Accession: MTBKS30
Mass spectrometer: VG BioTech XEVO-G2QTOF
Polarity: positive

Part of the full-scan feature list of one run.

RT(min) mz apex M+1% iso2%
1.24 157.013 1.7e3 - -
1.25 158.958 6.2e2 - -
1.25 130.966 5.6e2 - -
1.25 139.002 2.0e3 - -
1.25 141.959 6.9e2 - -
1.25 115.039 6.3e2 - -
1.26 111.007 8.1e2 - -
1.26 263.957 8.0e2 - -
1.26 147.028 7.7e2 - -
1.27 277.031 5.6e2 - -
1.29 150.054 5.7e2 - -
1.30 245.083 8.3e2 - -
1.30 172.060 8.4e2 - -
1.30 128.107 7.3e2 - -
1.31 160.097 1.2e3 10 -
1.31 246.097 1.2e3 12 -
1.33 150.057 9.4e2 - -
1.35 525.191 1.0e3 - -
1.35 578.107 9.7e2 60 -
1.35 325.104 7.4e2 - -
1.35 424.147 8.1e2 13 -
1.36 346.135 6.5e2 - -
1.36 576.091 1.6e3 - -
1.36 323.977 6.0e2 - -
1.36 525.190 1.3e3 - -
1.36 495.067 6.8e2 - -
1.37 265.111 6.5e2 - -
1.37 344.117 8.6e2 - -
1.37 578.100 8.1e2 57 -
1.38 247.097 6.7e2 - -
1.40 231.099 7.5e2 - -
1.41 233.981 7.4e2 - -
1.41 167.083 5.9e2 - -
1.42 442.148 6.5e2 - -
1.42 348.146 7.7e2 - -
1.43 247.099 1.2e3 - -
1.44 102.055 1.4e3 - -
1.44 527.209 9.7e2 - -
1.44 85.048 5.4e2 - -
1.44 580.120 9.5e2 35 -
1.44 497.079 7.9e2 - -
1.45 444.170 1.4e3 24 -
1.45 484.230 1.2e3 - -
1.45 162.076 1.1e3 - -
1.45 262.090 9.6e2 - -
1.45 233.982 7.2e2 - -
1.45 269.149 1.1e3 - -
1.45 348.147 9.1e2 19 -
1.45 167.081 7.2e2 - -
1.46 247.100 1.5e3 - -
1.46 484.225 1.6e3 - -
1.46 580.121 1.0e3 - -
1.46 142.084 6.5e2 - -
1.47 772.153 5.6e2 - -
1.47 426.008 7.2e2 - -
1.48 401.191 2.0e3 - -
1.48 382.020 7.1e2 - -
1.49 263.956 6.1e2 - -
1.51 111.007 1.4e3 - -
1.51 437.972 9.9e2 38 -
1.52 201.956 6.6e2 - -
1.52 263.957 9.4e2 - -
1.52 437.966 1.1e3 - -
1.52 147.029 1.1e3 - -
1.52 335.940 6.9e2 - -
1.53 437.977 7.4e2 - -
1.53 157.013 1.8e3 - -
1.53 393.982 1.4e3 13 5
1.56 165.052 5.6e2 - -
1.56 335.944 5.7e2 - -
1.56 393.977 5.7e2 - -
1.60 664.117 7.0e2 - -
1.61 142.086 6.0e2 - -
1.61 251.139 6.3e2 - -
1.62 123.055 6.1e2 - -
1.62 146.080 5.5e2 - -
1.63 141.958 9.8e2 - -
1.64 256.128 8.2e2 13 -
1.64 245.113 8.4e2 - -
1.64 123.054 5.8e2 - -
1.64 128.951 6.6e2 - -
1.65 202.951 6.9e2 - -
1.70 153.040 6.0e2 - -
1.71 130.965 5.7e2 - -
1.73 246.097 5.4e2 - -
1.73 190.070 5.8e2 - -
1.74 332.134 2.0e3 19 -
1.74 101.022 5.7e2 - -
1.75 130.049 1.3e3 12 -
1.75 251.139 6.4e2 - -
1.75 401.196 5.5e2 - -
1.75 332.132 1.7e3 23 -
1.75 561.227 6.2e2 31 -
1.75 244.081 7.1e2 - -
1.76 246.096 6.1e2 - -
1.77 401.188 8.0e2 - -
1.77 123.043 5.6e2 - -
1.77 101.023 1.0e3 - -
1.77 175.085 7.2e2 - -
1.77 563.242 7.8e2 - -
1.78 170.044 1.9e3 - -
1.78 401.192 7.6e2 - -
1.78 123.069 6.4e2 - -
1.79 221.092 1.4e3 - -
1.79 188.054 5.5e2 - -
1.79 136.075 1.6e3 - -
1.80 420.221 6.8e2 - -
1.80 241.154 7.9e2 10 -
1.80 401.187 7.7e2 - -
1.81 142.049 8.7e2 - -
1.82 123.070 1.2e3 - -
1.83 93.070 1.3e3 - -
1.83 415.205 7.0e2 - -
1.86 136.061 9.0e2 - -
1.86 251.138 1.0e3 - -
1.87 181.049 1.4e3 16 -
1.88 206.101 1.2e3 - -
1.88 202.951 5.8e2 - -
1.88 229.153 5.5e2 - -
1.90 307.082 9.1e2 - -
1.91 308.198 9.1e2 - -
1.91 269.149 2.0e3 17 -
1.93 284.099 1.4e3 - -
1.93 391.127 1.2e3 - -
1.93 308.089 1.0e3 - -
1.93 125.023 1.1e3 - -
1.93 116.070 9.9e2 - -
1.93 153.019 5.6e2 - -
1.94 128.950 6.0e2 - -
1.94 161.044 5.9e2 - -
1.94 138.054 8.0e2 - -
1.95 153.017 5.9e2 - -
1.95 189.039 5.6e2 - -
1.95 341.134 1.6e3 - -
1.95 256.153 7.0e2 - -
1.95 141.958 6.2e2 - -
1.96 251.139 6.0e2 - -
1.97 375.177 8.4e2 - -
1.98 229.155 6.1e2 - -
1.98 375.170 7.2e2 - -
1.99 552.181 6.1e2 - -
2.00 256.154 5.5e2 - -
2.00 125.062 7.1e2 - -
2.00 197.080 5.8e2 - -
2.01 150.056 6.1e2 - -
2.01 180.088 1.2e3 - -
2.01 163.085 5.8e2 - -
2.02 552.175 7.3e2 - -
2.03 606.237 8.6e2 - -
2.04 606.229 1.0e3 - -
2.05 432.219 5.6e2 - -
2.05 383.144 1.2e3 35 -
2.05 606.242 1.0e3 - -
2.05 230.102 6.0e2 - -
2.05 303.082 6.1e2 - -
2.06 181.095 5.6e2 - -
2.06 150.054 1.1e3 - -
2.07 249.123 1.1e3 - -
2.07 232.096 7.6e2 - -
2.07 125.064 9.8e2 - -
2.08 606.239 1.3e3 - -
2.08 143.035 7.0e2 - -
2.08 206.102 6.8e2 - -
2.08 153.051 5.5e2 - -
2.09 146.088 9.5e2 - -
2.09 146.164 9.0e2 - -
2.09 181.050 1.3e3 - -
2.11 180.089 7.6e2 - -
2.12 306.116 1.2e3 - -
2.12 342.141 1.4e3 17 -
2.12 309.195 5.6e2 - -
2.12 281.111 8.1e2 22 -
2.13 281.115 8.0e2 - -
2.13 306.119 1.3e3 20 -
2.14 342.140 7.7e2 28 -
2.14 341.134 1.1e3 - -
2.17 253.154 1.9e3 - -
2.18 454.643 6.7e2 - -
2.19 139.038 1.5e3 - -
2.19 368.098 9.4e2 - -
2.19 355.100 5.7e2 - -
2.20 368.109 6.4e2 - -
2.20 413.192 1.2e3 - -
2.20 368.101 1.2e3 19 -
2.21 235.116 9.0e2 - -
2.22 158.080 9.0e2 - -
2.22 178.049 8.2e2 - -
2.22 394.045 6.4e2 - -
2.22 413.185 5.4e2 - -
2.22 232.096 1.8e3 - -
2.23 125.064 1.7e3 - -
2.23 84.044 5.5e2 - -
2.23 206.048 1.2e3 - -
2.23 247.127 6.8e2 - -
2.24 292.202 5.5e2 - -
2.24 164.042 9.6e2 - -
2.24 307.188 6.4e2 - -
2.25 454.648 1.1e3 - -
2.25 167.069 1.1e3 - -
2.25 307.131 6.9e2 - -
2.25 146.088 1.7e3 - -
2.25 292.199 6.8e2 - -
2.26 146.165 1.5e3 - -
2.26 129.138 7.3e2 - -
2.27 306.178 8.1e2 - -
2.28 103.054 7.0e2 - -
2.28 121.064 8.8e2 - -
2.28 589.233 5.7e2 - -
2.29 183.065 1.8e3 - -
2.29 131.048 1.9e3 15 -
2.29 149.059 1.6e3 13 -
2.29 587.223 6.8e2 26 -
2.29 605.236 8.1e2 - -
2.30 542.223 7.0e2 - -
2.30 454.646 1.2e3 47 -
2.30 306.178 8.7e2 - -
2.30 304.139 8.0e2 - -
2.30 307.186 6.2e2 - -
2.30 587.222 6.8e2 - -
2.31 206.047 1.5e3 - -
2.31 453.638 5.6e2 66 -
2.32 307.135 1.7e3 11 -
2.32 292.201 1.1e3 - -
2.32 206.048 1.4e3 - -
2.32 214.089 1.3e3 - -
2.32 455.145 6.4e2 - -
2.32 128.950 6.0e2 - -
2.32 130.966 7.1e2 - -
2.32 249.129 5.8e2 - -
2.33 413.192 8.2e2 - -
2.33 307.186 6.7e2 - -
2.33 84.044 6.4e2 - -
2.33 301.609 1.4e3 27 -
2.33 481.176 6.4e2 - -
2.34 603.218 1.3e3 - -
2.34 141.958 6.2e2 - -
2.35 558.204 5.6e2 - -
2.35 481.169 9.1e2 - -
2.35 676.244 7.8e2 - -
2.35 269.083 5.7e2 - -
2.35 305.063 1.2e3 - -
2.35 281.097 6.8e2 - -
2.36 324.136 6.6e2 - -
2.36 280.105 6.8e2 - -
2.36 247.091 1.7e3 33 -
2.36 481.176 1.3e3 - -
2.36 676.250 1.0e3 50 13
2.36 241.592 8.7e2 - -
2.36 195.578 7.9e2 - -
2.36 554.197 6.4e2 - -
2.37 324.141 7.3e2 - -
2.37 162.572 6.1e2 - -
2.37 227.101 1.9e3 18 -
2.37 281.094 9.8e2 - -
2.37 554.191 7.7e2 - -
2.37 305.062 1.4e3 18 -
2.37 271.093 6.3e2 - -
2.38 558.204 7.4e2 - -
2.38 145.060 9.2e2 - -
2.38 481.173 1.1e3 35 -
2.38 676.241 1.3e3 - -
2.38 195.578 6.5e2 - -
2.38 428.166 1.2e3 - -
2.38 286.099 9.8e2 - -
2.38 281.096 7.6e2 - -
2.39 190.107 7.8e2 16 -
2.39 389.159 7.6e2 - -
2.39 558.210 5.6e2 - -
2.39 250.128 9.4e2 - -
2.39 605.234 7.6e2 - -
2.39 279.135 1.0e3 - -
2.39 169.050 9.4e2 - -
2.39 331.078 5.5e2 - -
2.40 227.098 5.5e2 27 -
2.40 113.059 9.9e2 - -
2.40 369.996 5.7e2 - -
2.40 169.050 1.0e3 - -
2.40 676.252 6.1e2 - -
2.41 137.023 9.1e2 - -
2.41 155.034 1.6e3 10 -
2.41 250.191 8.8e2 - -
2.41 309.200 1.1e3 - -
2.41 267.137 5.7e2 - -
2.42 554.197 6.1e2 48 -
2.42 221.126 1.0e3 - -
2.42 250.191 1.2e3 - -
2.42 267.132 7.1e2 - -
2.43 306.182 1.0e3 - -
2.43 501.271 1.7e3 23 -
2.43 235.116 1.7e3 - -
2.43 164.042 7.6e2 - -
2.44 481.206 5.8e2 - -
2.44 279.608 7.2e2 - -
2.44 247.094 5.8e2 - -
2.44 115.039 1.4e3 - -
2.44 344.173 1.0e3 - -
2.44 427.158 8.9e2 - -
2.44 265.118 1.4e3 - -
2.45 177.054 9.8e2 - -
2.45 659.162 5.7e2 - -
2.46 517.157 6.0e2 - -
2.46 292.202 1.1e3 - -
2.46 270.096 7.1e2 - -
2.46 661.179 6.2e2 - -
2.46 481.203 9.1e2 - -
2.47 659.152 6.3e2 - -
2.47 517.152 5.5e2 - -
2.47 606.240 9.3e2 - -
2.48 270.092 7.5e2 28 -
2.48 692.161 7.1e2 - -
2.48 661.169 6.3e2 - -
2.48 158.080 6.2e2 - -
2.48 232.097 1.4e3 - -
2.48 427.171 7.3e2 - -
2.49 350.207 1.5e3 19 -
2.49 674.152 9.3e2 36 26
2.49 125.065 1.8e3 - -
2.49 658.155 1.5e3 - -
2.49 427.166 8.8e2 - -
2.49 178.048 5.4e2 - -
2.49 278.102 7.8e2 - -
2.50 218.115 6.7e2 - -
2.51 307.160 7.4e2 - -
2.51 659.159 6.0e2 - -
2.51 674.148 9.7e2 - -
2.51 229.154 6.5e2 - -
2.51 121.066 5.5e2 - -
2.51 307.166 1.1e3 - -
2.52 218.117 6.5e2 - -
2.52 147.044 8.4e2 19 -
2.53 398.197 6.7e2 - -
2.53 234.112 5.7e2 - -
2.53 158.961 1.8e3 - -
2.54 692.164 6.1e2 - -
2.54 224.092 8.2e2 - -
2.55 278.607 1.4e3 10 -
2.55 674.164 5.7e2 - -
2.56 121.064 7.6e2 - -
2.56 674.141 5.9e2 - -
2.57 658.154 7.7e2 49 -
2.57 204.031 6.7e2 - -
2.57 605.240 5.9e2 - -
2.57 344.196 6.4e2 - -
2.58 454.641 6.6e2 - -
2.58 278.604 9.7e2 - -
2.58 660.159 6.8e2 42 -
2.58 674.144 6.2e2 - -
2.59 277.598 5.5e2 - -
2.60 454.646 8.4e2 - -
2.60 128.950 5.7e2 - -
2.60 206.042 7.1e2 - -
2.63 418.159 8.4e2 - -
2.63 130.966 7.0e2 - -
2.64 603.221 7.3e2 - -
2.65 515.121 6.3e2 - -
2.65 350.211 7.5e2 - -
2.65 249.119 5.6e2 - -
2.65 165.091 1.5e3 - -
2.65 408.013 6.6e2 - -
2.65 709.195 1.4e3 - -
2.65 229.154 1.2e3 - -
2.65 278.604 5.9e2 - -
2.65 515.116 7.9e2 - -
2.66 178.049 1.0e3 - -
2.66 762.107 6.8e2 - -
2.66 488.237 5.6e2 - -
2.66 325.087 5.4e2 - -
2.67 178.054 1.2e3 - -
2.67 151.075 1.9e3 13 -
2.67 176.106 8.2e2 - -
2.67 511.182 6.4e2 - -
2.67 240.099 6.1e2 - -
2.68 354.091 9.2e2 - -
2.68 288.013 6.1e2 - -
2.68 763.118 6.9e2 42 -
2.68 358.206 1.7e3 - -
2.68 120.995 5.6e2 - -
2.69 145.028 1.7e3 - -
2.69 165.055 7.0e2 - -
2.69 249.129 5.8e2 - -
2.69 1117.202 1.3e3 - -
2.69 335.072 6.6e2 - -
2.69 515.122 5.5e2 - -
2.69 110.020 5.5e2 - -
2.69 762.103 9.0e2 - -
2.69 178.058 6.7e2 - -
2.69 1115.188 8.9e2 - -
2.70 1116.189 1.0e3 - -
2.70 337.092 9.3e2 - -
2.70 358.203 1.9e3 24 -
2.70 248.128 1.5e3 - -
2.70 1117.225 9.4e2 - -
2.70 762.113 6.7e2 - -
2.71 1115.201 6.6e2 - -
2.71 207.101 6.0e2 - -
2.71 279.137 5.5e2 - -
2.71 1118.212 5.8e2 - -
2.71 335.077 7.4e2 - -
2.71 328.121 1.2e3 - -
2.71 762.102 6.9e2 - -
